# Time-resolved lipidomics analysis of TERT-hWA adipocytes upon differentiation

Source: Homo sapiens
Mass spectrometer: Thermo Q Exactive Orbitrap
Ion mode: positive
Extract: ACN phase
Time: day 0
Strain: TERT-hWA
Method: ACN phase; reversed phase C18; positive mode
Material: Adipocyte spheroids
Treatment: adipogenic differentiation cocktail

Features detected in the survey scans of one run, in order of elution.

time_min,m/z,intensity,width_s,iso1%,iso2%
24.02,330.2640,5.3e4,48,-,-
24.07,274.1713,6.4e4,534,-,-
24.07,672.5263,5.0e4,74,-,-
24.07,301.1633,5.0e4,34,-,-
24.07,329.2304,4.9e4,72,-,-
24.07,409.2719,4.4e4,32,-,-
24.07,631.8097,4.2e4,16,-,-
24.11,267.2686,5.0e4,98,-,-
24.11,585.4773,4.9e4,61,-,-
24.11,371.8848,4.3e4,19,-,-
24.11,310.9131,4.1e4,16,-,-
24.15,421.8888,5.3e4,77,-,-
24.15,257.2113,5.0e4,82,-,-
24.15,286.1651,4.8e4,58,-,-
24.20,363.3109,4.2e4,16,-,-
24.24,300.8959,4.5e4,21,-,-
24.29,306.2425,6.5e4,299,-,-
24.29,346.0319,5.8e4,177,-,-
24.29,252.0505,4.8e4,26,-,-
24.29,385.2925,4.6e4,26,-,-
24.29,568.3247,4.2e4,19,-,-
24.33,513.3716,7.5e4,843,-,-
24.33,488.9561,7.0e4,632,-,-
24.33,304.2123,4.9e4,61,-,-
24.33,263.1633,4.3e4,21,-,-
24.37,616.8163,9.5e4,926,-,-
24.37,295.9425,5.0e4,32,-,-
24.37,297.2791,4.8e4,77,-,-
24.37,253.1206,4.6e4,45,-,-
24.42,279.1802,5.3e4,181,-,-
24.42,672.5258,4.5e4,19,-,-
24.46,641.8384,9.1e4,902,-,-
24.46,571.4358,5.2e4,109,-,-
24.51,463.1311,4.8e4,24,-,-
24.51,344.1855,4.7e4,37,-,-
24.55,563.3708,5.7e4,119,-,-
24.55,300.1137,5.1e4,56,-,-
24.55,613.1836,4.9e4,48,-,-
24.59,352.2337,6.3e4,135,-,-
24.59,538.8003,4.9e4,37,-,-
24.59,672.7785,4.9e4,19,-,-
24.59,341.2671,4.5e4,58,-,-
24.64,752.7912,6.8e4,85,-,-
24.64,267.2319,6.0e4,151,-,-
24.68,381.3411,5.1e4,61,-,-
24.68,407.2793,4.3e4,64,-,-
24.68,268.1545,4.3e4,27,-,-
24.77,886.7676,5.3e4,32,-,-
24.81,974.8146,5.4e4,45,-,-
24.81,456.2302,5.3e4,199,-,-
24.81,441.2107,4.3e4,11,-,-
24.86,286.2380,8.0e4,1302,-,-
24.86,845.8010,4.9e4,26,-,-
24.86,463.1313,4.7e4,34,-,-
24.90,353.1939,5.6e4,188,-,-
24.90,349.2370,5.3e4,45,-,-
24.90,291.1568,4.9e4,45,-,-
24.90,353.2303,4.5e4,13,-,-
24.90,371.1013,4.3e4,24,-,-
24.95,556.9442,5.6e4,167,-,-
24.99,538.1459,5.9e4,180,-,-
25.04,548.8290,1.2e5,850,-,-
25.04,322.2955,5.7e4,34,-,-
25.04,672.5259,5.4e4,21,-,-
25.04,409.9182,4.0e4,21,-,-
25.08,286.2743,4.4e4,26,-,-
25.08,257.1747,4.4e4,21,-,-
25.12,400.2974,5.5e4,77,-,-
25.12,384.3473,4.7e4,32,-,-
25.17,344.8660,1.3e5,1085,-,-
25.21,420.9685,8.0e4,597,-,-
25.21,268.1991,5.2e4,61,-,-
25.21,407.2796,5.1e4,11,-,-
25.21,299.1846,4.7e4,19,-,-
25.30,368.2922,6.6e4,217,-,-
25.30,555.1771,6.4e4,174,-,-
25.30,628.1939,5.9e4,90,-,-
25.30,271.2271,5.8e4,542,-,-
25.34,274.1714,5.5e4,26,-,-
25.39,297.2057,5.4e4,34,-,-
25.39,365.1935,4.5e4,34,-,-
25.48,281.2107,4.4e4,26,-,-
25.52,353.2300,5.0e4,19,-,-
25.52,886.7682,4.8e4,32,-,-
25.61,638.6565,5.4e4,77,-,-
25.61,300.1136,5.0e4,32,-,-
25.61,833.2426,4.7e4,42,-,-
25.65,304.2122,5.9e4,45,-,-
25.65,276.2618,4.8e4,45,-,-
25.70,303.9851,5.5e4,87,-,-
25.70,334.3316,4.8e4,61,-,-
25.74,606.7877,4.7e4,18,-,-
25.74,803.5436,4.6e4,24,-,-
25.79,277.1779,6.8e4,1008,-,-
25.79,563.8221,5.9e4,156,-,-
25.79,672.5261,5.0e4,24,-,-
25.79,478.9275,4.7e4,16,-,-
25.87,358.2503,4.7e4,37,-,-
25.92,387.1359,5.5e4,26,-,-
25.92,267.2685,5.2e4,61,-,-
25.96,344.0350,5.9e4,231,-,-
26.01,538.8003,5.3e4,63,-,-
26.01,322.2227,5.1e4,24,-,-
26.01,752.7911,4.8e4,32,-,-
26.05,269.0745,7.5e4,998,-,-
26.05,305.1721,5.5e4,63,-,-
26.05,688.5211,4.8e4,24,-,-
26.05,604.7905,4.8e4,55,-,-
26.09,470.8124,6.6e4,467,-,-
26.09,555.4664,5.4e4,63,-,-
26.09,350.2177,5.4e4,24,-,-
26.09,274.1713,5.2e4,24,-,-
26.09,498.4002,4.8e4,16,-,-
26.14,402.3580,5.8e4,90,-,-
26.14,286.1651,5.2e4,61,-,-
26.18,477.3331,8.1e4,214,-,-
26.18,357.2035,5.5e4,32,-,-
26.18,427.2460,4.7e4,79,-,-
26.18,418.2439,4.6e4,32,-,-
26.23,429.3192,6.7e4,50,-,-
26.23,536.8033,5.9e4,494,-,-
26.23,330.1912,4.6e4,24,-,-
26.27,371.8850,5.4e4,47,-,-
26.27,391.2635,5.3e4,55,-,-
26.31,298.2458,8.7e4,713,-,-
26.31,680.8668,6.7e4,167,-,-
26.31,588.5529,5.6e4,53,-,-
26.31,613.1836,5.2e4,90,-,-
26.31,300.1137,4.8e4,24,-,-
26.31,332.8403,4.3e4,13,-,-
26.36,307.3040,4.9e4,16,-,-
26.40,344.0349,5.5e4,16,-,-
26.40,291.1937,5.2e4,74,-,-
26.45,344.2066,4.4e4,16,-,-
26.49,462.1470,7.9e4,175,-,-
26.49,670.8378,5.5e4,37,-,-
26.49,400.8845,5.0e4,26,-,-
26.53,378.3213,4.8e4,58,-,-
26.62,258.2067,5.7e4,63,-,-
26.62,284.3313,5.0e4,11,-,-
26.62,328.2482,4.7e4,13,-,-
26.67,688.5213,4.9e4,42,-,-
26.71,562.5205,7.8e4,217,-,-
26.71,456.2301,5.7e4,45,-,-
26.75,309.2838,5.6e4,135,-,-
26.80,538.1461,7.4e4,161,-,-
26.80,311.2946,6.0e4,138,-,-
26.80,352.2338,6.0e4,161,-,-
26.80,256.1624,5.3e4,21,-,-
26.89,832.2414,7.0e4,400,-,-
26.89,594.6023,6.6e4,119,-,-
26.89,330.1911,4.9e4,32,-,-
26.89,334.8371,4.8e4,26,-,-
26.93,293.1729,1.3e5,787,-,-
26.93,351.3303,9.4e4,1101,-,-
26.93,253.2163,8.8e4,659,-,-
26.93,306.1913,8.6e4,787,-,-
26.93,497.3979,5.9e4,34,-,-
26.93,278.1602,5.3e4,32,-,-
26.93,334.3316,5.1e4,61,-,-
26.93,299.1848,4.6e4,29,-,-
26.97,389.3463,9.0e4,707,-,-
26.97,272.2224,6.7e4,1017,-,-
26.97,555.4663,6.3e4,79,-,-
26.97,330.2640,6.2e4,254,-,-
26.97,307.3041,5.4e4,77,-,-
26.97,415.8778,4.6e4,51,-,-
27.02,330.1700,9.9e4,526,-,-
27.02,585.4498,7.3e4,299,-,-
27.02,425.9068,7.0e4,352,-,-
27.02,468.8154,7.0e4,585,-,-
27.02,626.2125,6.9e4,985,-,-
27.02,332.8401,6.2e4,64,-,-
27.02,332.8972,6.1e4,40,-,-
27.02,367.2102,5.7e4,182,-,-
27.02,384.3474,5.4e4,45,-,-
27.02,688.2004,5.3e4,32,-,-
27.02,308.1707,5.3e4,21,-,-
27.06,269.1749,1.3e5,739,-,-
27.06,364.2567,4.8e4,53,-,-
27.10,279.2321,1.6e5,742,-,-
27.10,584.4739,1.6e5,984,37,-
27.10,332.2066,1.4e5,795,-,-
27.10,316.1753,9.1e4,627,-,-
27.10,252.0506,8.0e4,203,-,-
27.10,430.1260,4.5e4,37,-,-
27.15,272.1495,1.6e5,720,-,-
27.15,335.2214,1.5e5,545,-,-
27.15,268.1991,6.7e4,82,-,-
27.15,261.1312,5.4e4,24,-,-
27.15,520.4373,5.2e4,37,-,-
27.20,666.6881,5.9e4,29,-,-
27.20,460.3061,5.7e4,43,-,-
27.20,286.1652,5.6e4,66,-,-
27.20,281.0998,5.0e4,16,-,-
27.24,479.3934,1.1e5,547,-,-
27.24,333.3000,1.1e5,1008,-,-
27.24,317.3053,9.4e4,808,-,-
27.24,386.9189,7.9e4,211,-,-
27.24,328.2485,6.5e4,37,-,-
